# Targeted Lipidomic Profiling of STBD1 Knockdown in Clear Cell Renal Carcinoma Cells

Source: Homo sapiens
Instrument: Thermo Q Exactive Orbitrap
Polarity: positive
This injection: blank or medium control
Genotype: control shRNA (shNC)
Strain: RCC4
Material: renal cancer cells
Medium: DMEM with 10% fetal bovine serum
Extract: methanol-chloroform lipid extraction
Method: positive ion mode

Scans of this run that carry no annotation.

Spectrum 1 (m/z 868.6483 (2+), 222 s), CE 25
m/z       intensità
===================
87.0448   42
97.4845   13
99.0809   33
101.0966  19
108.0862  26
115.0756  48
117.0913  100
137.1064  24
157.1222  23
166.1283  12
175.1329  67
233.1748  31
291.2165  15
425.3109  10

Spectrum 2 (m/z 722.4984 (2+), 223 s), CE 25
m/z       intensità
===================
79.1226   16
89.0604   21
97.4794   55
97.4862   36
105.4733  16
105.9453  15
150.0355  17
166.9819  16
181.7279  15
227.2009  100
228.2043  17
230.5188  23
250.6405  17
264.2493  17

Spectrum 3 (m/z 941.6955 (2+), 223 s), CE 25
m/z       intensità
===================
82.6542   38
97.4801   38
115.0756  34
117.0911  69
157.0443  43
175.1321  46
378.0252  36
546.5284  36
569.1923  40
580.1089  39
580.1912  100
1196.3754 44
1722.3226 39
1836.9099 49

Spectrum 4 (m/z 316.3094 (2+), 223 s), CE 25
m/z       intensità
===================
88.8233   6
97.4832   14
140.1435  42
266.8937  39
276.0597  6
279.7646  12
316.3085  30
492.4756  100
493.4765  23
518.4908  18
519.4949  8

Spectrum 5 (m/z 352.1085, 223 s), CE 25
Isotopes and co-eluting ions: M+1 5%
m/z       intensità
===================
97.4832   10
102.1283  100
201.5909  8
307.1906  8

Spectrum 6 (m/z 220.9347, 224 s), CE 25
m/z       intensità
===================
90.9773   100
97.4844   15
107.5591  9
123.1159  8
124.5795  9

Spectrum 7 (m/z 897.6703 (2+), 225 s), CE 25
m/z       intensità
===================
87.0450   37
97.4783   14
97.4842   23
99.0810   22
101.0969  18
108.0863  25
115.0758  54
117.0916  100
157.1224  24
175.1336  60
233.1748  34
407.3019  11
425.3118  10
1364.0909 9

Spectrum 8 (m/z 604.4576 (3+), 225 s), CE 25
m/z       intensità
===================
97.4849   94
108.0866  44
117.0914  100
122.4425  40
175.1339  61
420.7560  43
463.7662  41
487.0949  43
762.9917  40
788.2228  40
1047.6764 40
1180.7079 38
1183.2069 51
1290.9526 53

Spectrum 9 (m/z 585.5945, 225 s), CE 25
m/z       intensità
===================
84.8667   8
124.0879  6
162.9339  7
214.0719  7
256.2637  25
284.2956  26
294.2784  8
312.3268  24
356.3496  9
585.5930  100

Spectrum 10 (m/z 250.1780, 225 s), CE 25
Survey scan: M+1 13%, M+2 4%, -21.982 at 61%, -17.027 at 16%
m/z       intensità
===================
199.0004  7
250.1779  100

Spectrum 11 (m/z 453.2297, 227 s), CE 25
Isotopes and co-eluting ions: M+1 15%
m/z       intensità
===================
102.1283  100
280.0289  2
316.8697  4
379.7047  2

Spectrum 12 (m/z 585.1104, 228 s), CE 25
m/z       intensità
===================
110.9336  35
183.9598  34
200.9566  28
252.2444  37
256.2635  100
284.2959  38
300.1514  34
312.3269  43
579.8480  32
579.9700  80
580.0764  71
580.1539  60

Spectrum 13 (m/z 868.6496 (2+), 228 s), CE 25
m/z       intensità
===================
80.9858   39
81.4788   39
89.5019   38
90.4988   44
97.4835   100
117.0917  89
175.1332  83
233.1747  49
238.7149  49
251.2826  44
286.2925  45
288.2451  46
522.3801  47

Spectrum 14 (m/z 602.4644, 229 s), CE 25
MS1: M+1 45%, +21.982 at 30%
m/z       intensità
===================
123.9423  4
224.1168  4
256.2631  22
300.2902  31
476.5580  5
536.2581  5
602.4648  100

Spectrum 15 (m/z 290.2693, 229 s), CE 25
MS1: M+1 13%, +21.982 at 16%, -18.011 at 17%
m/z       intensità
===================
90.9773   6
242.2471  14
273.7134  8
290.2670  100

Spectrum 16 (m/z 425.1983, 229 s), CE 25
m/z       intensità
===================
90.9775   100
130.9274  66
158.9071  60
220.9332  80

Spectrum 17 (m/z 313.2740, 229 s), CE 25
m/z       intensità
===================
95.0858   57
149.9816  39
186.9111  47
236.1349  46
244.8707  100
313.2733  57

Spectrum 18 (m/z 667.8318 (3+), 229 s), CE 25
m/z       intensità
===================
87.0451   52
97.4797   68
97.4854   73
105.3654  45
115.0758  63
117.0914  100
189.5144  43
206.3836  45
206.5749  46
388.4361  54
544.9600  55
555.0699  51
761.8296  60
1271.3667 64

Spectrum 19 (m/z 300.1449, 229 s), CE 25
m/z       intensità
===================
137.0263  5
224.0338  5
250.9156  5
300.1457  100

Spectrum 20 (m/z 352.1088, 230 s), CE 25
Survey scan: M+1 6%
m/z       intensità
===================
102.1284  100
136.9923  18
203.9918  16
231.9969  22

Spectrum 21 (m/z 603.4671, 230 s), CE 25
m/z       intensità
===================
139.8263  6
147.1198  7
184.1031  6
256.2638  12
257.2654  9
261.2331  7
300.2904  9
301.2924  8
603.4658  100

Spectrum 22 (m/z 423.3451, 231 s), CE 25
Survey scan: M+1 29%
m/z       intensità
===================
99.0482   11
112.9868  12
117.9965  10
155.0305  11
423.3462  100

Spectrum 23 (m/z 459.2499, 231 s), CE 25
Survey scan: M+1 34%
m/z       intensità
===================
97.4801   100
108.1599  35
109.3717  34
157.3781  35
159.0707  34
202.4641  33
230.2040  36
405.9956  38
457.6268  43

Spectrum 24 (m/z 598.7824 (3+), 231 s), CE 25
m/z       intensità
===================
76.0814   24
79.8876   26
97.4825   100
115.0754  29
162.4676  28
175.1325  32
305.1781  30
389.9349  24
464.6462  28
525.6345  28
760.7523  27
817.7560  31
1080.3594 28
1111.8636 32

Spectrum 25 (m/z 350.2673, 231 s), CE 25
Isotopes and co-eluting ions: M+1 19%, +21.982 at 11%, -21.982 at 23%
m/z       intensità
===================
90.9771   74
187.8769  33
218.2253  37
304.2611  100
350.2672  91

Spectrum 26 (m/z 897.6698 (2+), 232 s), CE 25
m/z       intensità
===================
81.0706   8
87.0446   44
97.0659   8
99.0811   25
101.0969  13
108.0864  31
115.0756  53
117.0913  100
137.1069  8
157.1226  19
166.1287  9
175.1327  67
233.1744  36
749.3364  9

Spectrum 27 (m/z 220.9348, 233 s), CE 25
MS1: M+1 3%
m/z       intensità
===================
90.9773   100
91.1611   7
91.4119   6
97.4784   7
97.4837   10
140.6886  7
154.3554  6

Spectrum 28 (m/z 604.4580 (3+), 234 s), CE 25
m/z       intensità
===================
87.0444   16
97.4827   39
103.1276  20
108.0862  21
117.0917  62
131.7392  15
154.5695  16
175.1331  52
220.1202  16
233.1749  20
373.1280  18
543.8893  16
604.4644  100
1342.4664 17

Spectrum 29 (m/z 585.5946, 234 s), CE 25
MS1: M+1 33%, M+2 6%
m/z       intensità
===================
256.2639  38
284.2950  19
312.3263  30
585.5950  100

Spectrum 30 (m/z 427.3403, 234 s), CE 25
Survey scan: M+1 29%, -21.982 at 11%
m/z       intensità
===================
77.9673   6
167.9670  7
182.1878  9
280.0011  7
427.3409  100

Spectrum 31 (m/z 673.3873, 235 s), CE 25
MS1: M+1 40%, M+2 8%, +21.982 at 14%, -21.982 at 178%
m/z       intensità
===================
75.0855   10
287.9706  10
494.3288  13
514.3517  50
595.4083  100
601.9147  11
673.3835  77

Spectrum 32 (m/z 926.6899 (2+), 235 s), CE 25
m/z       intensità
===================
85.7671   13
87.0446   38
97.4839   21
99.0809   27
101.1520  14
115.0757  37
117.0912  100
118.4583  15
157.1225  16
166.1280  18
175.1331  36
233.1742  33
1557.9625 16

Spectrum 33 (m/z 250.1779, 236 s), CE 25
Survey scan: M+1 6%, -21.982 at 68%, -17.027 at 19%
m/z       intensità
===================
86.9079   9
162.8256  9
164.9318  10
241.9880  19
250.1787  100

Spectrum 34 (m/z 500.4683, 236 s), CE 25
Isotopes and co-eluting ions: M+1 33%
m/z       intensità
===================
200.2018  32
500.4683  100

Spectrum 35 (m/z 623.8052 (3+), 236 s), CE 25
m/z       intensità
===================
87.0444   44
97.4837   100
114.8340  28
117.0919  58
121.5413  26
175.1332  41
240.2445  32
549.9917  28
663.7569  31
741.4288  39

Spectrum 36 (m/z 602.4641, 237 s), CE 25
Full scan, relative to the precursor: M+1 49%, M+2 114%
m/z       intensità
===================
80.0588   5
129.9093  4
132.8447  4
185.9762  6
256.2635  6
300.2900  32
337.9909  4
602.4634  100

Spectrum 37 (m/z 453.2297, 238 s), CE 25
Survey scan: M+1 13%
m/z       intensità
===================
102.1283  100
266.8930  15
279.8518  13
316.8711  29

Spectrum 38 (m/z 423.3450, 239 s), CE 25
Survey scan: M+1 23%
m/z       intensità
===================
121.9527  8
205.1893  8
333.8253  8
423.3452  100

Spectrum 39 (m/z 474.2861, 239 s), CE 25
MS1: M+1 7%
m/z       intensità
===================
119.0860  100
173.0903  32
385.0738  44
443.5215  34

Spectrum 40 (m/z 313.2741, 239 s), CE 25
m/z       intensità
===================
85.1026   97
95.0857   79
142.9104  86
151.9795  77
156.0189  85
244.8701  99
246.0338  94
260.0199  74
313.2714  100

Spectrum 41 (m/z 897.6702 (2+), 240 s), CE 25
m/z       intensità
===================
87.0447   25
97.4844   9
99.0812   30
101.0967  9
108.0864  20
115.0757  57
117.0915  100
137.1077  9
157.1225  24
175.1331  70
233.1747  21
291.2154  11
754.5067  9
1556.4031 9

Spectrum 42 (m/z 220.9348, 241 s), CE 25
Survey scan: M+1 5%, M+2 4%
m/z       intensità
===================
81.0708   6
90.9774   100

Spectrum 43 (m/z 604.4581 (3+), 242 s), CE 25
m/z       intensità
===================
97.4818   71
108.0864  74
117.0916  100
117.5685  48
160.8739  46
171.5063  50
306.0350  45
705.7784  51

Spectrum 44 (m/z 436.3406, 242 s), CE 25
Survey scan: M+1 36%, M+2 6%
m/z       intensità
===================
78.3721   60
84.2395   54
97.4839   100
295.1678  61
329.4391  66
368.8497  66

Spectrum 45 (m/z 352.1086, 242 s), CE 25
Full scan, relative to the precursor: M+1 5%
m/z       intensità
===================
96.1165   14
102.1282  100
269.9329  14
328.1176  15

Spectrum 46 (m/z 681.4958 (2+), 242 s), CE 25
m/z       intensità
===================
81.2388   18
89.0604   100
97.4800   32
133.0862  69
150.8100  19
177.1129  33
731.1045  22

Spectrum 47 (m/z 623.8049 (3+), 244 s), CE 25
m/z       intensità
===================
97.4823   100
115.0758  32
117.0916  46
134.5359  15
147.9956  18
163.4031  18
175.1334  49
193.9007  16
197.4977  16
233.1756  29
254.1392  20
318.6537  18
611.0383  19
1083.9022 16

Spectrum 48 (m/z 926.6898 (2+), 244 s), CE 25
m/z       intensità
===================
87.0449   34
97.4825   38
99.0811   30
101.0968  12
108.0864  18
115.0758  47
117.0914  100
157.1227  34
175.1334  60
233.1751  32
291.2169  22
295.1250  11
1527.1266 12
1816.5166 10

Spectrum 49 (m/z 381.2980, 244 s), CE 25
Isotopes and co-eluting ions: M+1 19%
m/z       intensità
===================
76.0731   19
296.2567  22
326.7285  24
381.2973  100

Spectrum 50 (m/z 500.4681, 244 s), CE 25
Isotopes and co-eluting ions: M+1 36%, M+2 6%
m/z       intensità
===================
138.1833  7
200.2011  35
500.4668  100

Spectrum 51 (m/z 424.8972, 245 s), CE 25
m/z       intensità
===================
90.9770   100
97.4802   74
107.1752  58
139.6280  55
160.3874  72
190.3102  55
220.9342  86
362.8828  51

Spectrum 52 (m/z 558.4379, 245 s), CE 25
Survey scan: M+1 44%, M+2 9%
m/z       intensità
===================
88.0764   1
91.0727   1
102.0920  1
256.2411  1
256.2636  58
558.4375  100

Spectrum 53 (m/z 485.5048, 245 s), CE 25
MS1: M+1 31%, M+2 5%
m/z       intensità
===================
256.2636  100
485.5051  15

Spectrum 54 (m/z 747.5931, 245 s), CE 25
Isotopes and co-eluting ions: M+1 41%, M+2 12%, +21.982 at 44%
m/z       intensità
===================
83.0615   3
83.0660   5
255.0066  2
407.2944  2
481.3321  3
747.5926  100

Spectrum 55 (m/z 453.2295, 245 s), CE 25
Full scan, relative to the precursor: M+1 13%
m/z       intensità
===================
81.0307   7
102.1283  100
282.7344  7
316.1313  8
316.8704  8
337.8648  7
371.9984  6
396.8364  8

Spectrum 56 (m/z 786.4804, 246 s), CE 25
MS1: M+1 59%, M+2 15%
m/z       intensità
===================
88.1128   100
119.0855  3
184.0735  4
199.8234  2
250.2281  2
351.2452  2
522.4164  2
666.1174  2

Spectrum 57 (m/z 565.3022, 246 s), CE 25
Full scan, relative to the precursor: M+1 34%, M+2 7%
m/z       intensità
===================
84.0797   67
119.0861  94
129.0547  84
149.8192  76
303.1802  100

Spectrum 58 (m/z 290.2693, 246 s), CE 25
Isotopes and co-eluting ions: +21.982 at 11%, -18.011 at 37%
m/z       intensità
===================
90.9769   6
107.9999  6
242.2461  9
247.0122  5
260.2658  5
290.2686  100

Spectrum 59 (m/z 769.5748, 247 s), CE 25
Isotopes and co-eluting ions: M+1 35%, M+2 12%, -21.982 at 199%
m/z       intensità
===================
329.2441  3
429.2681  3
461.8401  3
622.1929  3
748.8447  3
769.5746  100

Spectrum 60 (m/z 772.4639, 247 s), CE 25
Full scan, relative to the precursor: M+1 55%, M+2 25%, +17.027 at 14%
m/z       intensità
===================
119.0858  100
168.0245  23
301.7152  23
513.2812  23
